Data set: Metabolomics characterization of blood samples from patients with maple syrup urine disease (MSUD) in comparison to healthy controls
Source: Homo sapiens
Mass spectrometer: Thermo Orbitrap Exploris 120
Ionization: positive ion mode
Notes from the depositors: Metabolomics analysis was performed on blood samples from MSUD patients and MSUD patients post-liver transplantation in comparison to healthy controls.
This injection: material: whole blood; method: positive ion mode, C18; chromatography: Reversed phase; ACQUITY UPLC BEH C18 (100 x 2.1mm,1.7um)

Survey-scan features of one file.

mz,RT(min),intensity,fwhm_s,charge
243.020,0.40,1.1e6,2,-
138.027,0.40,9.7e5,3,-
159.050,0.40,8.9e5,2,-
161.066,0.40,8.8e5,2,-
231.970,0.40,8.7e5,2,-
231.139,0.40,8.4e5,2,-
274.017,0.40,8.1e5,2,-
89.108,0.40,8.1e5,3,-
140.055,0.40,8.1e5,3,-
72.028,0.40,8.0e5,2,-
157.058,0.40,7.9e5,2,-
218.983,0.41,9.2e6,2,1
261.030,0.41,6.7e6,2,1
241.999,0.41,6.5e6,2,1
303.077,0.41,2.2e6,2,1
265.015,0.41,1.3e6,2,-
133.097,0.41,1.3e6,2,-
84.085,0.41,9.4e5,3,-
286.958,0.41,9.1e5,2,-
204.957,0.42,7.4e6,2,-
215.087,0.42,4.2e6,2,-
237.069,0.42,3.2e6,1,-
272.944,0.42,6.8e6,2,-
239.161,0.42,6.1e6,12,1
301.141,0.42,5.1e6,5,1
288.918,0.42,4.1e6,2,-
340.931,0.42,3.0e6,2,-
72.081,0.42,2.8e6,4,-
446.887,0.42,2.6e6,1,-
362.926,0.42,2.2e6,1,-
237.146,0.42,2.1e6,3,-
309.203,0.42,1.9e6,4,-
217.047,0.42,1.8e6,4,-
185.115,0.42,1.7e6,3,-
304.261,0.42,1.7e6,10,-
430.913,0.42,1.6e6,1,-
278.910,0.42,1.5e6,1,-
304.892,0.42,1.3e6,2,-
259.064,0.42,1.2e6,2,-
207.985,0.42,8.7e5,1,-
305.000,0.42,8.6e5,1,-
275.038,0.42,7.9e5,1,-
158.964,0.43,1.3e7,2,-
169.095,0.43,9.7e6,3,1
129.139,0.43,7.1e6,2,-
112.112,0.43,4.2e6,2,-
310.912,0.43,3.8e6,2,-
232.917,0.43,3.8e6,1,-
218.186,0.43,3.6e6,3,-
378.899,0.43,3.3e6,1,-
300.904,0.43,3.0e6,1,-
83.047,0.43,2.6e6,9,-
294.938,0.43,2.4e6,1,-
326.886,0.43,2.3e6,2,-
338.860,0.43,2.2e6,1,-
384.865,0.43,2.0e6,1,-
254.899,0.43,1.9e6,1,-
462.861,0.43,1.9e6,1,-
394.874,0.43,1.9e6,2,-
335.011,0.43,1.7e6,2,-
343.025,0.43,1.6e6,2,-
298.187,0.43,1.6e6,3,-
161.128,0.43,1.5e6,3,-
400.840,0.43,1.4e6,1,-
256.928,0.43,1.3e6,1,-
278.923,0.43,1.3e6,2,-
260.897,0.43,1.2e6,2,-
167.104,0.43,1.2e6,9,-
468.827,0.43,1.0e6,1,-
184.969,0.43,1.0e6,1,-
348.990,0.43,8.0e5,2,-
191.077,0.44,1.2e7,3,-
106.951,0.44,9.3e6,3,-
258.899,0.44,8.4e6,2,-
174.938,0.44,7.5e6,2,-
248.891,0.44,6.6e6,2,-
207.051,0.44,6.3e6,2,-
190.912,0.44,5.3e6,2,-
316.878,0.44,5.0e6,1,-
332.852,0.44,3.7e6,2,-
264.865,0.44,3.4e6,2,-
182.902,0.44,2.9e6,3,-
300.862,0.44,2.7e6,2,-
274.873,0.44,2.2e6,2,-
185.069,0.44,2.1e6,7,-
186.912,0.44,1.9e6,2,-
270.873,0.44,1.8e6,1,-
223.025,0.44,1.5e6,2,-
202.886,0.44,1.4e6,1,-
284.888,0.44,1.4e6,2,-
390.831,0.44,1.4e6,1,-
322.844,0.44,1.2e6,1,-
348.826,0.44,1.1e6,1,-
255.135,0.44,1.1e6,13,-
206.886,0.44,9.9e5,1,-
338.818,0.44,8.1e5,2,-
199.084,0.44,7.9e5,1,-
219.083,0.44,1.3e7,2,-
232.896,0.44,1.3e7,2,-
235.057,0.44,8.3e6,2,-
248.870,0.44,7.4e6,2,-
216.923,0.44,6.7e6,2,-
234.894,0.44,4.5e6,2,-
200.041,0.44,3.7e6,2,-
198.876,0.44,3.5e6,3,-
216.014,0.44,2.8e6,2,-
124.923,0.44,2.7e6,2,-
306.849,0.44,2.7e6,2,-
218.920,0.44,2.3e6,2,-
322.823,0.44,2.2e6,2,-
222.888,0.44,1.9e6,3,-
79.990,0.44,1.9e6,9,-
300.884,0.44,1.6e6,2,-
328.831,0.44,1.4e6,2,-
183.110,0.44,1.4e6,2,-
316.836,0.44,1.3e6,4,-
260.844,0.44,1.2e6,2,-
185.990,0.44,1.2e6,10,-
290.876,0.44,1.1e6,2,-
308.847,0.44,1.1e6,2,-
251.031,0.44,1.0e6,2,-
324.821,0.44,1.0e6,2,-
280.839,0.44,8.7e5,2,-
213.075,0.45,9.1e6,2,-
274.042,0.45,7.1e6,2,-
168.964,0.45,6.7e6,2,-
296.024,0.45,6.5e6,2,-
212.852,0.45,5.8e6,3,-
189.160,0.45,4.5e6,2,-
264.844,0.45,4.4e6,2,-
311.998,0.45,4.1e6,2,-
178.059,0.45,4.0e6,4,-
250.868,0.45,3.8e6,2,-
238.862,0.45,3.7e6,3,-
222.868,0.45,3.5e6,2,-
238.842,0.45,3.1e6,2,-
254.836,0.45,2.9e6,3,-
240.839,0.45,2.4e6,2,-
254.815,0.45,2.4e6,2,-
224.865,0.45,2.3e6,2,-
290.016,0.45,2.2e6,2,-
266.842,0.45,2.2e6,2,-
116.891,0.45,2.1e6,2,-
317.114,0.45,2.1e6,10,-
120.003,0.45,2.0e6,2,-
296.821,0.45,1.7e6,2,-
206.894,0.45,1.4e6,2,-
256.833,0.45,1.3e6,2,-
314.792,0.45,1.3e6,2,-
148.935,0.45,1.3e6,2,-
327.972,0.45,1.3e6,2,-
240.859,0.45,1.2e6,3,-
201.964,0.45,1.2e6,11,-
179.090,0.45,1.1e6,2,-
246.009,0.45,1.1e6,2,-
214.850,0.45,1.1e6,3,-
239.920,0.45,1.1e6,3,-
270.810,0.45,9.4e5,2,-
374.795,0.45,8.2e5,8,-
80.948,0.46,1.4e7,4,-
171.149,0.46,9.6e6,2,1
245.233,0.46,8.1e6,2,1
98.919,0.46,7.6e6,3,-
192.999,0.46,6.6e6,3,-
82.945,0.46,5.2e6,4,-
150.014,0.46,4.1e6,3,-
165.988,0.46,3.4e6,3,-
259.985,0.46,3.4e6,3,-
221.018,0.46,3.3e6,3,-
100.076,0.46,3.2e6,2,-
184.937,0.46,2.4e6,3,-
134.019,0.46,2.4e6,2,-
317.943,0.46,2.3e6,3,-
208.972,0.46,2.2e6,3,-
210.158,0.46,2.0e6,2,-
312.794,0.46,1.8e6,3,-
223.946,0.46,1.7e6,3,-
181.962,0.46,1.7e6,2,-
149.993,0.46,1.6e6,3,-
170.854,0.46,1.6e6,2,-
298.818,0.46,1.4e6,3,-
319.940,0.46,1.2e6,2,-
246.181,0.46,1.1e6,2,-
274.839,0.46,1.1e6,3,-
372.750,0.46,9.9e5,2,-
328.769,0.46,9.5e5,2,-
200.911,0.46,9.3e5,4,-
207.972,0.46,8.4e5,3,-
264.013,0.46,7.0e6,3,-
301.969,0.46,6.6e6,3,-
285.995,0.46,5.1e6,3,-
146.982,0.46,5.1e6,3,-
194.033,0.46,3.7e6,3,-
207.014,0.46,3.5e6,4,-
358.184,0.46,2.9e6,2,-
303.966,0.46,2.5e6,2,-
281.984,0.46,2.0e6,2,-
178.008,0.46,1.7e6,4,-
193.982,0.46,1.7e6,4,-
389.120,0.46,1.6e6,2,-
